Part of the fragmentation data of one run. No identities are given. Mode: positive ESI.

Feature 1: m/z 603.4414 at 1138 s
129.9908[8]; 158.9654[8]; 172.9698[8]; 173.0792[16]; 226.9461[8]; 311.2656[7]; 387.2356[8]; 393.3104[10]; 407.7209[7]; 430.9058[7]; 473.1582[8]; 548.0804[8]; 600.3676[8]; 603.4432[100]

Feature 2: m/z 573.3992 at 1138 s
156.1001[11]; 328.3739[9]; 336.1849[10]; 401.8187[9]; 436.9453[13]; 437.3073[9]; 439.1489[10]; 503.2789[13]; 527.3359[9]; 528.3785[11]; 571.3537[18]; 571.4431[13]; 571.4904[11]; 573.3993[100]

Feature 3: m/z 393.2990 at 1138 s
107.9637[7]; 125.1218[9]; 151.0247[6]; 200.8128[6]; 211.1294[6]; 235.1370[8]; 259.1218[6]; 314.0779[6]; 327.2480[8]; 354.7469[6]; 366.3144[7]; 369.3682[6]; 388.4747[6]; 393.2961[100]

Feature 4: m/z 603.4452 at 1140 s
158.9652[3]; 173.0778[3]; 189.0977[3]; 200.9565[3]; 226.9556[3]; 257.9662[2]; 332.9268[3]; 402.9366[3]; 442.2952[3]; 461.4001[2]; 535.7378[3]; 536.9915[2]; 589.1118[2]; 603.4449[100]

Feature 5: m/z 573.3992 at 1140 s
139.0424[7]; 197.9796[8]; 226.9476[6]; 265.9808[7]; 368.9471[7]; 436.4129[6]; 441.3071[7]; 475.3557[8]; 475.3991[6]; 570.3320[7]; 570.4176[6]; 571.3694[8]; 571.4279[9]; 573.3989[100]

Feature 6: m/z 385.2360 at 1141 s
151.0806[5]; 201.2442[6]; 211.9395[6]; 233.2299[7]; 259.0732[5]; 301.0688[5]; 340.3284[6]; 342.8035[6]; 367.2191[7]; 382.2578[8]; 382.8807[7]; 383.2196[6]; 383.3119[100]; 385.2350[47]

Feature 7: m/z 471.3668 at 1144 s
116.0550[4]; 158.9707[5]; 226.9490[6]; 265.9632[8]; 271.9997[3]; 276.1183[5]; 345.1403[4]; 375.1465[4]; 444.7299[3]; 448.0139[4]; 448.1909[4]; 469.3227[15]; 469.3864[6]; 471.3621[100]

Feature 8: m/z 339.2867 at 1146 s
131.9353[7]; 139.9002[9]; 211.1636[7]; 279.7217[7]; 299.3307[8]; 301.6699[7]; 312.1402[9]; 337.1304[7]; 339.2863[100]

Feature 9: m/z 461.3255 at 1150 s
138.9974[7]; 226.9548[7]; 268.9681[6]; 269.9417[7]; 323.9337[6]; 377.2535[6]; 393.2004[8]; 394.2293[7]; 417.3730[10]; 452.4135[6]; 454.6982[7]; 458.3403[8]; 459.2933[6]; 461.3237[100]

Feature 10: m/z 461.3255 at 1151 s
136.1124[9]; 226.9531[10]; 285.0660[8]; 315.2030[8]; 336.1440[9]; 391.2911[9]; 393.2227[11]; 394.0243[12]; 401.1358[9]; 417.3246[10]; 422.8153[9]; 459.1658[8]; 459.3218[9]; 461.3216[100]

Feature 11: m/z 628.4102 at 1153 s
116.0743[8]; 158.9640[9]; 226.9494[10]; 238.2106[10]; 291.2219[9]; 340.3649[9]; 373.3138[9]; 430.9182[10]; 491.0127[9]; 525.3171[9]; 547.8328[9]; 625.5668[11]; 626.5565[9]; 628.4069[100]

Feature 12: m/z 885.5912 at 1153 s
226.9536[20]; 266.9650[10]; 282.2606[8]; 441.2949[13]; 455.2637[9]; 465.3625[15]; 469.3240[11]; 470.3352[13]; 533.2615[9]; 577.2682[10]; 677.4440[9]; 702.8383[9]; 840.7386[9]; 885.5910[100]

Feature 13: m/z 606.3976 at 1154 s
135.0071[7]; 173.0814[18]; 215.0305[7]; 226.9502[15]; 355.0720[9]; 362.9194[7]; 406.9650[8]; 415.0551[7]; 469.9334[8]; 499.3698[8]; 603.4196[16]; 603.9122[10]; 604.4157[14]; 606.3961[100]

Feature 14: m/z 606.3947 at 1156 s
158.9637[10]; 200.9462[17]; 262.1348[9]; 320.1659[10]; 430.9058[12]; 438.0391[9]; 469.9231[13]; 472.9407[9]; 474.9468[9]; 539.4375[9]; 603.4056[15]; 603.5013[12]; 604.4120[23]; 606.3925[100]

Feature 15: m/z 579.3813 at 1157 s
109.1039[6]; 217.0962[7]; 265.9537[6]; 315.1612[6]; 377.2004[6]; 439.0610[6]; 442.2865[8]; 450.3201[7]; 461.4682[6]; 534.9775[6]; 561.3718[6]; 577.3797[9]; 577.5012[6]; 579.3806[100]

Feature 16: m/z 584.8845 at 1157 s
173.0797[18]; 224.9699[16]; 226.9489[48]; 227.9560[21]; 301.2139[16]; 437.1946[18]; 437.2945[21]; 441.2950[16]; 470.3394[16]; 527.9620[16]; 535.3536[17]; 581.3761[56]; 582.3820[36]; 584.8824[100]

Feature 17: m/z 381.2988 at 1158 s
165.9310[7]; 175.9457[7]; 185.0824[7]; 217.0965[8]; 226.9590[4]; 247.0743[7]; 287.2755[7]; 293.2434[6]; 299.7066[6]; 343.1250[8]; 363.3261[6]; 373.3837[6]; 379.1671[10]; 381.2973[100]

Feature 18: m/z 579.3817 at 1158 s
173.0773[7]; 226.9551[10]; 254.1382[13]; 335.9662[8]; 362.9317[11]; 363.7967[10]; 441.2936[22]; 449.3161[13]; 535.3483[8]; 557.5051[7]; 573.4070[13]; 577.3503[8]; 577.5294[11]; 579.3809[100]

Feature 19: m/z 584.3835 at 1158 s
130.1560[10]; 158.9630[15]; 363.2047[13]; 404.9608[10]; 430.9172[13]; 453.1690[11]; 472.2929[12]; 538.3763[10]; 554.8953[10]; 574.1793[11]; 581.2690[11]; 581.3831[34]; 582.3915[27]; 584.3803[100]

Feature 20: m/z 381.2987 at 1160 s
114.0930[5]; 148.0987[6]; 158.9633[5]; 175.9535[5]; 206.1156[7]; 209.0549[5]; 209.0865[6]; 243.0145[6]; 243.9307[5]; 243.9528[6]; 313.0976[6]; 355.3426[6]; 379.0039[5]; 381.2978[100]

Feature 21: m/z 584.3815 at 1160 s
159.9707[7]; 197.9767[7]; 226.9441[8]; 294.9292[5]; 297.2855[6]; 339.0189[6]; 344.8448[6]; 362.9265[6]; 547.8193[8]; 554.9979[6]; 573.3871[6]; 581.3763[6]; 582.4158[8]; 584.3823[100]

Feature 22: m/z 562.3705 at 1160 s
144.0838[7]; 177.1144[9]; 195.1084[8]; 226.9483[23]; 309.3267[10]; 362.9194[10]; 389.0549[7]; 430.9132[12]; 469.9597[9]; 559.3915[19]; 559.5091[18]; 560.3931[10]; 560.5258[10]; 562.3705[100]

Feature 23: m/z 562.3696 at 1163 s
158.9611[10]; 173.0789[19]; 211.1112[7]; 226.9514[10]; 341.1102[7]; 362.9294[12]; 399.3359[7]; 430.9187[14]; 499.2849[7]; 559.3795[15]; 559.5128[21]; 559.8697[8]; 560.5251[14]; 562.3680[100]

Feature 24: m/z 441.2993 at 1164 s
182.1988[3]; 185.8979[4]; 208.2382[3]; 225.1310[3]; 226.9503[4]; 254.1028[3]; 371.1601[3]; 372.1598[5]; 381.2888[3]; 421.3622[3]; 438.2422[5]; 439.2412[4]; 439.3624[4]; 441.2972[100]

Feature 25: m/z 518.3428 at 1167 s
147.1295[6]; 281.0458[5]; 310.7890[5]; 314.2441[5]; 379.9339[4]; 385.2495[4]; 451.1935[4]; 453.2971[6]; 458.5497[5]; 477.3246[5]; 482.3034[5]; 515.4117[4]; 516.3672[13]; 518.3439[100]

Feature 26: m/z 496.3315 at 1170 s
106.8803[12]; 137.8618[11]; 158.9613[30]; 226.9512[68]; 294.9422[17]; 357.9428[9]; 362.9235[25]; 373.9866[10]; 382.9267[9]; 430.9230[19]; 437.1813[9]; 455.3073[11]; 477.3831[12]; 496.3277[100]

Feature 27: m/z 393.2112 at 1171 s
139.1526[4]; 184.8872[4]; 193.1616[4]; 228.9095[5]; 234.2005[4]; 262.0836[4]; 268.1957[4]; 269.0014[4]; 291.2458[4]; 345.8397[4]; 371.0639[4]; 390.2530[5]; 391.2878[4]; 393.2081[100]

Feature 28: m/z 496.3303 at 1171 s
99.0479[10]; 158.9645[33]; 180.1789[10]; 186.0012[9]; 188.0999[12]; 197.9711[9]; 226.9503[65]; 286.2775[10]; 362.9323[29]; 383.2858[10]; 430.9051[12]; 455.3188[9]; 487.9701[9]; 496.3253[100]

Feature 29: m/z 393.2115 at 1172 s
129.9858[6]; 142.9347[6]; 162.0290[8]; 226.9477[6]; 245.9494[7]; 247.9261[6]; 291.1783[7]; 313.6934[7]; 353.7727[6]; 391.1584[6]; 393.2097[100]

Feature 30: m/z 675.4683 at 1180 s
173.0821[7]; 221.9617[7]; 226.9477[18]; 265.9613[11]; 362.9301[10]; 404.9023[8]; 430.9122[18]; 468.2349[7]; 469.9327[13]; 511.1582[7]; 638.9120[7]; 653.5964[10]; 673.5627[31]; 675.4665[100]

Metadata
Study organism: Microbial and fungal isolates from lichen
Acquired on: maXis
Study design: Microbial isolates (bacteria, fungi, cyanobacteria) were cultured from a Peltigera hymenina lichen on different agar media and extracted for LC-MS/MS. The data were co-networked with lichen scrape spectra to assign molecules to producer microbes.
Material: agar culture extract
Dataset: Lichen isolates
